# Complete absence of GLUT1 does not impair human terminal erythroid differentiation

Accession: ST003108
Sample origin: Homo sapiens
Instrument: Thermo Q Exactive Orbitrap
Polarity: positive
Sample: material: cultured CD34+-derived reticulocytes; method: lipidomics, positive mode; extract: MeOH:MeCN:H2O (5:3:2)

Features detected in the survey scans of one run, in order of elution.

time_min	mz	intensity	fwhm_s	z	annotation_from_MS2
3.03	748.579	1.4e6	8	1
3.03	783.637	9.9e5	5	1
3.03	848.555	7.9e5	5	-
3.03	700.527	7.4e5	4	1
3.03	806.603	3.6e5	6	-
3.05	786.599	6.8e7	5	1
3.05	750.542	1.6e7	5	1
3.05	770.603	1.6e7	7	1
3.05	844.652	8.1e6	5	1
3.05	782.604	6.9e6	5	1	C45H85NO7P+
3.05	1235.843	5.4e6	4	1
3.05	836.614	5.4e6	6	1
3.05	718.537	3.6e6	5	-
3.05	828.655	1.6e6	6	1
3.05	862.629	6.5e5	6	1
3.05	894.667	6.4e5	5	1
3.05	772.526	3.9e5	5	1
3.07	768.553	3.9e7	5	1
3.07	774.599	1.1e7	5	1
3.07	744.552	5.2e6	5	1
3.07	794.568	2.9e6	7	1
3.07	809.653	2.7e6	5	-
3.07	738.542	1.9e6	5	1	C42H77NO7P+
3.07	758.604	1.4e6	5	1
3.07	810.644	1.3e6	6	-
3.07	815.629	1.1e6	8	-
3.07	627.533	1.0e6	5	-
3.07	824.614	9.4e5	5	1
3.07	429.372	8.7e5	5	-	C29H49O2+
3.07	833.654	6.8e5	5	-
3.07	808.620	6.4e5	6	-
3.07	791.539	6.1e5	4	-
3.07	764.558	4.1e5	5	-
3.09	746.604	4.0e7	5	1
3.09	820.618	3.9e6	9	1
3.09	610.183	3.5e6	4	-
3.09	804.657	3.1e6	5	-
3.09	818.602	2.1e6	6	1
3.09	800.609	7.0e5	6	-
3.09	759.636	6.9e5	6	-
3.09	878.671	4.0e5	7	1
3.11	796.619	7.9e7	5	1
3.11	788.615	4.2e7	4	1	C44H87NO8P+
3.11	772.620	2.5e7	5	1
3.11	854.672	8.3e6	5	1
3.11	822.635	6.4e6	5	1	PC O-40:5, C48H88NO7P [M+H]+
3.11	838.630	5.7e6	5	1
3.11	846.668	4.3e6	4	-
3.11	830.672	2.3e6	5	-
3.11	776.557	2.0e6	7	1
3.11	702.542	1.1e6	5	1
3.11	880.688	7.1e5	5	-
3.11	835.666	6.7e5	5	1
3.11	896.682	6.0e5	5	1
3.11	383.330	3.6e5	6	-
3.11	826.568	2.9e5	7	-
3.11	832.684	2.8e5	8	-
3.13	752.558	2.8e7	5	1
3.13	778.573	3.0e6	5	1
3.13	817.649	2.2e6	4	-
3.13	760.620	1.5e6	4	1	PC O-35:1, C43H86NO7P [M+H]+
3.13	728.557	1.4e6	6	1
3.13	774.540	1.3e6	5	1
3.13	449.337	6.1e5	43	-
3.13	611.539	3.2e5	5	-
3.13	361.273	2.4e5	6	-
3.13	864.644	2.4e5	6	-
3.15	721.506	2.5e7	4	1
3.15	663.453	2.0e7	4	1
3.15	750.558	7.3e6	4	1
3.15	811.668	6.8e6	5	1	SM 42:3;O2, C47H91N2O6P [M+H]+
3.15	680.479	5.5e6	4	1
3.15	785.652	4.0e6	6	1	SM 40:2;O2, C45H89N2O6P [M+H]+
3.15	764.573	3.1e6	4	-
3.15	837.683	5.2e5	5	-
3.17	824.651	3.9e6	5	1
3.17	840.643	9.7e5	8	1
3.17	685.204	4.3e5	6	-
3.17	367.336	3.5e5	9	1
3.20	774.636	3.8e6	5	1
3.20	780.590	3.2e6	9	1
3.20	782.604	1.4e6	8	1
3.20	730.572	4.3e5	10	1
3.20	802.571	3.3e5	6	1	C45H82NNaO7P+
3.22	813.684	2.0e6	5	1
3.22	850.667	2.6e5	6	-	PC O-42:5, C50H92NO7P [M+H]+
3.24	826.664	6.7e5	8	1
3.44	399.178	5.0e5	38	1
3.66	796.738	3.5e5	4	-
3.70	824.770	4.2e5	4	-
3.70	478.389	2.7e5	98	-
3.79	155.154	7.5e5	88	-
3.81	197.201	1.6e6	91	1	C12H25N2+
3.81	141.139	4.1e5	87	-
3.83	169.170	8.0e5	88	1
3.85	183.186	1.4e6	89	1
3.85	284.295	7.2e5	80	-
3.87	338.342	3.6e5	99	-	C22H44NO+
3.94	479.320	3.1e5	84	-
3.94	419.262	2.7e5	89	-
4.00	256.263	1.2e6	81	-	C16H34NO+
4.03	376.212	3.9e6	82	1	C21H30NO5+
4.03	358.201	2.8e6	91	-	Bisphenol A diglycidyl ether, C21H24O4 [M+NH4]+
4.03	436.269	1.6e6	82	1
4.03	484.270	1.3e6	81	1	C28H38NO6+
4.03	478.316	1.1e6	85	-
4.03	418.259	1.0e6	90	-	C24H36NO5+
4.03	466.259	6.3e5	84	-	C28H36NO5+
4.03	251.164	4.1e5	85	-	C15H23O3+
4.03	526.317	3.2e5	80	-	C31H44NO6+
4.03	436.234	2.8e5	78	1	C23H34NO7+
4.05	191.107	8.0e5	85	1
4.05	130.159	6.2e5	94	-	C8H20N+
4.05	135.081	4.2e5	82	1	C9H11O+
4.11	257.267	2.2e5	78	-
4.20	239.106	2.4e5	18	-
4.22	394.223	4.4e6	87	1	C21H28O6 [M+NH4]+
4.22	209.117	2.7e6	84	1	C12H17O3+
4.24	419.243	4.7e5	82	-
4.24	377.197	4.6e5	84	-
4.59	359.205	6.9e5	91	-
4.59	418.223	3.4e5	80	1	C23H32NO6+
4.61	290.082	3.2e5	61	1
4.63	247.051	5.5e5	69	-
4.63	167.154	2.5e5	109	-
4.76	146.154	4.8e5	111	1	C8H20NO+
4.79	132.138	4.2e6	104	1	C7H18NO+
4.79	249.254	1.2e6	8	1
4.79	235.238	1.1e6	6	1
4.79	199.999	1.0e6	8	1
4.79	219.030	6.7e5	8	-
4.79	200.059	6.0e5	6	-
4.79	219.090	4.8e5	5	-
4.79	263.269	4.4e5	9	1
4.79	203.113	3.7e5	6	-
4.79	204.995	2.7e5	5	-
4.79	224.026	2.2e5	5	-
4.81	199.001	3.0e6	5	1
4.81	139.988	1.8e6	5	1
4.81	218.032	1.1e6	5	1
4.81	159.019	9.5e5	5	-
4.81	181.015	5.5e5	6	-
4.81	140.986	4.7e5	6	-
4.81	178.050	4.7e5	6	-
4.81	261.181	4.5e5	5	-
4.81	161.014	4.0e5	5	-
4.81	197.022	3.9e5	5	-
4.81	158.011	3.5e5	5	-
4.81	140.996	2.9e5	5	-
4.81	184.082	2.8e5	6	-
4.81	155.995	2.8e5	5	-
4.81	157.975	2.7e5	5	-
4.81	175.001	2.5e5	6	-
4.81	183.010	2.4e5	6	-
4.81	238.061	2.4e5	5	-
4.81	216.028	2.2e5	5	-
4.83	198.209	5.7e6	5	2
4.83	395.411	4.3e6	5	1	C24H51N4+
4.83	146.165	2.1e6	5	1	spermidine, C7H19N3 [M+H]+
4.83	256.275	1.7e6	5	1	C15H34N3+
4.83	227.223	1.6e6	5	1	C12H27N4+
4.83	158.165	1.3e6	5	1	C8H20N3+
4.83	282.290	5.9e5	5	-	C17H36N3+
4.83	202.228	2.8e5	5	-
4.83	184.181	2.4e5	6	-
4.85	277.176	4.0e6	5	1	C12H25N2O5+
4.85	245.234	4.7e5	5	-	N1-acetylspermine, C12H28N4O [M+H]+
4.85	233.150	3.5e5	7	-
4.85	140.105	3.0e5	9	-
4.85	154.120	2.6e5	8	-
